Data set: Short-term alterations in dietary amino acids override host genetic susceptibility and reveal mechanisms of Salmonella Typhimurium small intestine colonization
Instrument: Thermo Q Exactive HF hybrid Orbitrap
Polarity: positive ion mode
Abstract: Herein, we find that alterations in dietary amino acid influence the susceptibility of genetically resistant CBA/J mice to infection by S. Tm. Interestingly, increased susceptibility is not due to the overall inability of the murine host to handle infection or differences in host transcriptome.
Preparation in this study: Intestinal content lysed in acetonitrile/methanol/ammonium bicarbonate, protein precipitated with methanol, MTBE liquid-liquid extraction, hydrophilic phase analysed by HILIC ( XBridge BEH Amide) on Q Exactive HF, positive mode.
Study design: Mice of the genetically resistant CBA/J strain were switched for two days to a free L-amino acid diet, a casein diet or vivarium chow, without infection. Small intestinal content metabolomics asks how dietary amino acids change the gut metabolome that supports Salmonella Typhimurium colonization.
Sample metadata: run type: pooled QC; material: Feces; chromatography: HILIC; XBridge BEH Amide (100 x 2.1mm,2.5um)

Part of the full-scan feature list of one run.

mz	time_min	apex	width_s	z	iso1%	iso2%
120.1019	4.50	2.9e6	3	-	-	-
255.0649	4.50	2.0e6	5	-	-	-
475.1348	4.50	6.5e5	4	1	28	-
510.2888	4.50	4.0e5	9	-	-	-
92.0372	4.51	5.8e5	2	-	-	-
433.1029	4.52	1.5e6	5	1	14	-
190.0711	4.52	1.1e6	5	1	9	-
375.1875	4.53	1.7e6	5	1	16	4
717.0612	4.53	5.3e5	8	1	9	44
139.0584	4.53	4.6e5	7	-	-	-
715.0639	4.53	8.7e5	8	-	-	-
130.0500	4.53	6.8e5	6	-	-	-
709.0728	4.53	5.0e5	8	-	-	-
700.3862	4.54	7.1e5	8	1	41	-
533.2978	4.54	4.3e5	9	-	-	-
135.0302	4.55	4.5e5	3	-	-	-
249.1269	4.55	7.4e5	8	-	-	-
549.3208	4.56	1.9e6	9	-	-	-
532.2940	4.56	1.5e6	10	-	-	-
713.0669	4.56	1.2e6	8	-	-	-
711.0698	4.56	1.0e6	7	-	-	-
92.0373	4.56	5.8e5	13	-	-	-
700.8876	4.56	5.7e5	8	-	-	-
598.2908	4.56	4.5e5	9	-	-	-
172.0969	4.57	3.7e5	8	1	11	-
126.0220	4.57	4.3e5	5	-	-	-
597.2875	4.58	1.4e6	9	-	-	-
217.0973	4.59	5.1e5	7	1	17	-
349.1507	4.59	5.5e5	6	1	18	-
205.0821	4.60	4.0e5	4	-	-	-
206.0926	4.61	3.9e5	5	1	10	-
346.1609	4.61	1.1e6	5	1	15	-
118.0862	4.62	5.4e5	11	-	-	-
485.1193	4.62	4.2e5	3	1	28	-
448.1239	4.62	3.9e5	4	1	25	-
176.0556	4.62	9.7e5	3	1	6	-
158.0450	4.62	7.1e5	3	1	7	-
407.2398	4.62	6.7e5	12	1	22	11
303.0646	4.62	5.8e5	3	1	12	-
670.3799	4.62	5.8e5	6	1	46	12
476.1555	4.62	4.1e5	2	1	28	-
154.0976	4.64	4.9e5	8	1	11	-
263.1392	4.65	2.3e6	5	1	16	-
148.0428	4.65	1.7e6	14	-	-	-
212.1031	4.65	6.7e5	8	-	-	-
371.1926	4.66	3.9e5	6	-	-	-
202.1076	4.67	5.0e5	7	-	-	-
642.4185	4.68	2.6e6	6	1	34	8
278.1711	4.68	8.6e5	5	-	-	-
664.4006	4.68	5.9e5	5	1	34	8
347.0908	4.69	4.3e5	6	1	16	-
205.1265	4.70	3.0e6	6	-	-	-
120.0656	4.70	7.4e5	5	-	-	-
215.1028	4.71	2.4e6	5	1	10	-
233.1133	4.71	1.8e6	5	1	11	-
255.0952	4.71	1.7e6	5	-	-	-
935.4974	4.71	6.8e5	8	-	-	-
487.2014	4.71	6.7e5	3	1	22	-
277.1506	4.71	4.2e5	5	1	13	-
290.1599	4.71	4.0e5	6	-	-	-
441.3728	4.72	6.3e5	6	-	-	-
423.3621	4.73	3.8e5	6	-	-	-
332.2179	4.73	2.0e6	8	1	17	-
437.2031	4.74	1.3e6	4	1	20	-
463.2579	4.74	6.4e5	8	1	24	-
111.0552	4.75	4.0e5	26	-	-	-
154.0612	4.75	4.0e5	5	-	-	-
281.0988	4.75	3.9e5	5	-	-	-
398.1922	4.76	4.3e5	4	-	-	-
791.4240	4.76	3.8e5	8	1	57	-
132.0807	4.77	5.2e5	2	-	-	-
550.3236	4.77	1.9e6	6	1	29	7
103.0543	4.78	2.2e6	1	-	-	-
128.1309	4.78	6.7e5	1	-	-	-
510.3288	4.78	4.0e5	10	-	-	-
157.0761	4.78	1.2e6	7	-	-	-
782.9109	4.79	5.3e5	7	2	86	-
237.1347	4.79	3.7e5	9	-	-	-
302.2073	4.79	2.6e6	10	-	-	-
495.2811	4.79	9.0e5	6	1	27	-
334.1787	4.79	7.3e5	6	1	18	-
405.2163	4.79	4.4e5	6	-	-	-
492.2815	4.80	1.0e6	5	-	-	-
358.1606	4.80	9.8e5	6	1	16	-
132.0807	4.80	9.4e5	2	1	10	-
218.0926	4.80	4.3e5	5	-	-	-
791.9256	4.80	4.0e5	7	1	24	-
159.0918	4.80	2.3e6	7	1	15	-
373.2444	4.80	1.8e6	12	1	20	-
431.1924	4.80	6.9e5	4	-	-	-
360.1915	4.80	5.8e5	45	-	-	-
374.2285	4.80	4.3e5	6	-	-	-
530.2976	4.80	4.1e5	17	-	-	-
288.1917	4.81	2.4e6	5	1	17	-
399.2601	4.81	1.3e6	8	1	24	-
562.2504	4.81	6.9e5	5	1	31	-
192.0923	4.81	6.4e5	6	-	-	-
366.1659	4.81	5.1e5	5	-	-	-
563.3181	4.81	4.3e5	6	-	-	-
484.3130	4.81	1.8e6	5	1	24	-
